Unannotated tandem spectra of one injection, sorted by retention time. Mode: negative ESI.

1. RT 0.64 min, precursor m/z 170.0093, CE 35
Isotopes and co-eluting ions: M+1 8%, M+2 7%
65.997   61
67.000   8
83.023   5
89.013   18
90.008   10
96.958   10
100.986   14
102.008   17
106.065   4
114.008   6
116.024   7
118.003   57
126.054   4
126.091   6
126.099   5
127.075   18
127.111   8
127.998   8
128.011   4
131.011   6
142.003   5
142.122   39
142.964   45
144.019   100
152.106   13
153.090   8
156.006   5
170.010   54

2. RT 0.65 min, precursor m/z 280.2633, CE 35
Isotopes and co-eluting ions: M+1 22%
58.028   53
65.013   2
65.997   1
70.028   1
107.995   2
160.998   1
178.014   1
180.030   2
181.014   1
185.009   13
190.014   12
198.041   2
199.025   3
202.014   6
204.018   2
206.010   2
209.010   3
211.026   4
217.025   10
218.009   9
237.004   3
237.024   3
238.035   2
253.011   2
254.022   1
263.238   2
280.264   100

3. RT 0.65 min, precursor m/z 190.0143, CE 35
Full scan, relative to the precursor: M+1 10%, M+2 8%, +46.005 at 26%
65.997   1
114.008   2
136.998   2
164.009   1
190.014   100

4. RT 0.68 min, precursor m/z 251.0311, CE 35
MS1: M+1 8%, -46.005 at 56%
126.008   4
153.019   10
165.019   6
179.022   2
180.004   3
180.030   100
181.006   3
181.033   5
206.009   40
208.025   8
251.031   10

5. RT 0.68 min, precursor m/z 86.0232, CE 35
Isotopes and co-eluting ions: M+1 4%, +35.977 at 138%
59.012   2
86.023   100

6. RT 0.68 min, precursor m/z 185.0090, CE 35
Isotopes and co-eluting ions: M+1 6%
60.992   1
65.013   30
65.997   29
87.007   1
89.013   2
90.008   2
97.064   1
102.008   25
103.012   1
113.059   1
113.096   1
114.008   20
114.957   1
115.011   1
117.008   1
118.003   2
123.080   1
130.003   7
135.943   7
140.011   2
141.019   10
141.091   6
141.127   1
142.003   13
142.022   2
157.014   5
157.998   15
185.009   100

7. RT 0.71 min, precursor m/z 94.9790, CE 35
68.013   2
76.969   96
94.979   100

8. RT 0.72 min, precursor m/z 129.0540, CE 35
55.048   2
57.033   15
58.028   5
58.992   2
59.012   46
65.997   28
71.012   5
73.028   3
74.023   3
81.033   3
83.049   20
85.028   6
85.064   38
86.023   3
86.060   5
87.055   5
88.039   18
100.002   2
100.986   4
101.070   6
102.008   7
111.044   28
112.039   4
129.054   100

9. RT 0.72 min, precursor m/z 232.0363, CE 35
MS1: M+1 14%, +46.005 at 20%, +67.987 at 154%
65.013   1
65.997   6
89.997   2
93.008   4
102.008   14
117.008   6
126.009   2
134.034   5
136.014   7
153.019   2
160.998   1
165.020   2
166.015   2
177.019   2
178.014   28
180.031   3
190.014   8
204.019   3
205.026   54
206.011   6
206.027   1
232.038   100

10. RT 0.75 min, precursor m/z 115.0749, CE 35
59.012   13
69.033   2
71.012   5
71.049   77
72.044   4
72.052   2
73.039   4
74.023   5
87.055   3
89.013   8
97.028   8
97.039   3
98.023   4
115.075   100

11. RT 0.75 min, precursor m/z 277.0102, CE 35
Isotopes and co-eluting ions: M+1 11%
79.956   2
178.014   2
190.014   5
206.009   100
207.013   8
277.009   14

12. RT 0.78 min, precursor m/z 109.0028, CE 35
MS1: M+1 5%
64.005   3
65.013   58
65.997   100
81.992   7
109.003   17

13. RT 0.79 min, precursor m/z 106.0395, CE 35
55.910   2
64.018   11
65.013   17
98.019   2
106.040   100

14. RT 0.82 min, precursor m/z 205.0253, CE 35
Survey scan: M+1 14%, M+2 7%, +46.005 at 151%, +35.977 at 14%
89.013   2
89.997   3
90.008   9
90.016   2
102.008   59
117.008   2
126.008   2
133.998   15
136.014   2
149.993   12
161.018   3
166.053   6
177.989   3
178.014   84
179.019   3
205.025   100

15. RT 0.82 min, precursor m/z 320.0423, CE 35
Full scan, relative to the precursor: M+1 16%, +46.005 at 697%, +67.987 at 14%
112.997   1
140.024   1
141.019   1
165.019   26
180.017   1
180.031   1
190.014   12
203.023   1
222.004   1
241.027   1
255.028   1
265.009   1
266.021   5
268.037   1
279.028   2
293.006   1
293.032   23
294.038   1
304.024   9
320.042   100

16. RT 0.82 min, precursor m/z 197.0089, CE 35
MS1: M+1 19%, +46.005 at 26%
65.013   2
65.997   27
102.008   100
106.003   3
111.018   7
114.008   6
118.003   7
126.008   51
130.004   2
141.019   3
142.003   7
153.019   6
154.025   3
156.006   4
169.014   24
169.998   19
170.010   4
190.014   3
197.009   88

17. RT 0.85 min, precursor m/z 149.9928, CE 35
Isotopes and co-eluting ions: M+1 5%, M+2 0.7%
65.997   2
97.987   5
106.003   73
107.007   3
121.998   17
149.993   100

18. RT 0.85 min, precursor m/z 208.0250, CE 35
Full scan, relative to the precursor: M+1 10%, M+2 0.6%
65.997   1
114.008   1
126.008   6
153.019   19
165.019   4
179.022   30
180.030   18
181.014   2
190.014   1
206.009   4
208.025   100

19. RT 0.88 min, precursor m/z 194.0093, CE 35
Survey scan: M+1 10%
65.997   100
102.008   48
142.003   2
164.011   3
166.015   3
194.009   68

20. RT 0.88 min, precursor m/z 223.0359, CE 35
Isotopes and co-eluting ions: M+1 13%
126.008   8
153.019   35
168.030   5
179.022   3
180.030   100
196.025   3
206.009   28
223.036   22

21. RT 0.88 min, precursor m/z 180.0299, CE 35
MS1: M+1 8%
65.013   3
65.997   1
66.016   2
67.000   1
102.008   1
109.003   1
110.006   2
126.008   7
137.018   2
153.019   3
180.030   100

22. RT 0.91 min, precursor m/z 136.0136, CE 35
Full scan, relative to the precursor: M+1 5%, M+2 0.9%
65.013   91
65.997   100
93.008   4
109.003   13
109.940   29
136.014   43

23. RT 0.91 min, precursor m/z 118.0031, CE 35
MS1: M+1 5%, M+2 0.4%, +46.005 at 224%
54.899   1
65.997   8
95.035   1
118.003   100

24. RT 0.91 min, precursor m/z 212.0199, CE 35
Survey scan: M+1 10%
65.997   4
88.005   5
114.008   6
115.016   2
118.003   4
139.016   29
142.003   5
145.014   3
169.014   8
185.009   100
186.012   2
212.020   48

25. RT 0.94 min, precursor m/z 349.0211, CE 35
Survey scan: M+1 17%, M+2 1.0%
157.014   6
165.019   100
190.014   8
206.010   4
266.021   11
293.032   13
294.015   22
321.026   10
349.020   26

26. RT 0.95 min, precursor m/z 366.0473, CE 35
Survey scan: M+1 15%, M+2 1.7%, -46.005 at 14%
153.019   3
165.019   5
179.022   3
180.030   100
185.009   3
190.014   10
205.025   20
206.009   7
246.052   8
268.036   5
278.021   4
280.038   3
295.047   81
305.032   4
306.016   3
321.026   7
322.012   2
322.059   26
323.042   27
324.025   4
339.037   4
349.021   27
366.048   92

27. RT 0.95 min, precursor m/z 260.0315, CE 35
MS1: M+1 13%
190.014   100
206.010   4
217.025   39
260.032   2

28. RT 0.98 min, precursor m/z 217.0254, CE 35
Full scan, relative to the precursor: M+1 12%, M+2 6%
190.014   100
217.026   25

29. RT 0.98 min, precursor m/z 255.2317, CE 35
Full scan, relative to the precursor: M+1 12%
184.025   1
229.025   1
255.232   100

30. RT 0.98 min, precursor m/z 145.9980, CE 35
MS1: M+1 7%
65.997   100
67.000   4
102.008   9
119.007   3
145.998   43

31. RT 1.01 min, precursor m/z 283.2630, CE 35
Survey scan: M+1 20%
190.014   1
217.025   1
229.026   1
256.037   4
283.263   100

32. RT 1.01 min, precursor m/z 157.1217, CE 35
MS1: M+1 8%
102.008   72
113.059   7
113.096   2
130.003   21
139.075   1
157.122   100

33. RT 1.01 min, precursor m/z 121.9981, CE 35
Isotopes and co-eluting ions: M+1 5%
60.992   10
65.013   9
65.997   30
67.000   22
79.028   10
94.028   86
95.012   7
121.998   100

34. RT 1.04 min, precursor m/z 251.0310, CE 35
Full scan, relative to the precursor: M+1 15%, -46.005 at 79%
126.008   5
153.019   10
165.019   5
179.022   2
180.004   2
180.030   100
181.006   3
181.033   5
206.009   41
208.025   7
251.031   12

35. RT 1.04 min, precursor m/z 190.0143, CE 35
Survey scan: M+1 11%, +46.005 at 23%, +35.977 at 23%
65.997   1
114.008   2
136.014   1
136.998   1
164.010   1
190.014   100

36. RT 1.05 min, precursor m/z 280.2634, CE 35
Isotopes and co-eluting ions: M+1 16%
58.028   57
65.013   2
65.997   2
107.995   1
165.019   2
179.021   1
180.029   2
182.009   3
185.009   13
190.014   11
198.041   2
199.025   3
202.014   5
204.017   3
210.004   1
211.023   2
217.026   9
218.009   8
236.020   2
237.003   2
237.024   3
238.036   2
252.016   1
253.011   3
280.263   100

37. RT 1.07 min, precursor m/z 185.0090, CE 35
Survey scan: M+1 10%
60.991   1
65.013   35
65.997   28
89.013   2
90.008   1
97.064   1
102.008   23
103.011   1
113.059   1
114.008   20
115.011   2
118.003   2
119.007   1
123.080   1
130.003   6
135.943   8
140.011   1
141.019   10
141.090   5
142.003   11
142.022   1
157.014   4
157.998   16
158.018   1
185.009   100

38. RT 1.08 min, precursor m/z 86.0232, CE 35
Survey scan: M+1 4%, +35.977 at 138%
59.012   1
64.087   1
86.023   100

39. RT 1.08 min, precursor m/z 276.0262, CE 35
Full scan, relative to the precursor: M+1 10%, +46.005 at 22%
102.008   4
178.014   5
180.030   8
181.014   3
190.014   22
194.009   3
205.026   19
206.009   100
233.020   3
240.016   2
249.016   4
276.027   9

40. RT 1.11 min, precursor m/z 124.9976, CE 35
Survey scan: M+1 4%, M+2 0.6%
54.082   1
81.008   1
124.998   100

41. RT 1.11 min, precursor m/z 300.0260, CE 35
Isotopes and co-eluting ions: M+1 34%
65.997   5
93.008   5
165.019   58
178.015   2
179.022   3
180.030   24
181.014   3
190.014   100
202.014   6
205.025   8
206.009   65
207.017   16
217.025   8
218.009   3
229.025   6
245.021   15
256.037   3
272.032   11
273.015   48
300.026   51

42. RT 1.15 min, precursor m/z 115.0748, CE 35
59.012   15
71.012   4
71.049   72
72.044   3
72.052   2
73.039   3
74.023   3
87.055   3
89.013   9
97.028   9
97.039   2
98.023   2
115.075   100

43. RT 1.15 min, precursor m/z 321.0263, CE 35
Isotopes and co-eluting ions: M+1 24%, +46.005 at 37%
165.019   100
190.014   9
266.021   13
293.032   14
294.035   3

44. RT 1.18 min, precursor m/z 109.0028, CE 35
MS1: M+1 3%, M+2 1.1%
64.005   3
65.013   56
65.997   100
81.992   7
109.003   16

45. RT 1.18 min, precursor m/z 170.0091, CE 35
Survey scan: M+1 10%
65.997   61
67.000   9
83.024   4
89.013   15
90.008   18
96.905   4
96.959   15
96.966   3
100.986   15
102.008   17
116.024   13
118.003   60
125.095   4
126.091   6
127.075   22
127.111   8
127.997   8
128.011   9
131.011   9
142.023   4
142.122   40
142.964   36
143.007   10
143.035   4
144.019   100
152.107   13
153.091   13
170.010   67

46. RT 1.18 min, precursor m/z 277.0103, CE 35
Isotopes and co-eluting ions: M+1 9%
79.956   2
102.008   2
178.014   2
190.014   5
206.009   100
207.013   8
277.010   14

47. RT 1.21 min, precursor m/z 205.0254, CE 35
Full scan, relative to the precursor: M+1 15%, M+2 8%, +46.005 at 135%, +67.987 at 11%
65.997   2
89.013   2
89.997   3
90.008   9
90.016   3
102.008   60
117.008   3
126.008   2
133.998   16
136.014   2
149.993   12
161.018   3
161.993   2
166.053   6
177.988   2
178.014   80
179.018   2
205.025   100

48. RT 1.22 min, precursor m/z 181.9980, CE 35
60.991   2
65.013   96
65.997   13
89.013   16
90.008   10
102.008   41
114.008   100
116.024   3
117.019   2
118.003   40
129.019   5
130.003   8
135.943   16
140.013   3
140.024   16
140.070   3
141.019   78
141.091   5
142.003   6
142.022   3
156.019   2
156.030   6
157.014   36
157.034   14
157.998   20
162.010   4
175.025   5
181.998   5

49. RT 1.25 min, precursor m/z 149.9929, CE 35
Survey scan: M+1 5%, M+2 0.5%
97.987   5
106.003   69
121.998   14
149.993   100

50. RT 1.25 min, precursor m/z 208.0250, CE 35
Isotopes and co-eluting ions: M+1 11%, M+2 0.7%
65.997   1
126.008   6
153.019   21
165.019   4
179.022   28
180.030   19
181.014   2
190.015   1
206.009   3
208.025   100

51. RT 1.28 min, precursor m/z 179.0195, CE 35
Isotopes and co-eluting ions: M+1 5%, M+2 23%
65.013   100
65.997   53
93.008   4
108.019   19
109.003   79
136.014   50
152.008   4
161.993   5
179.022   10

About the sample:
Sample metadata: blank or medium control
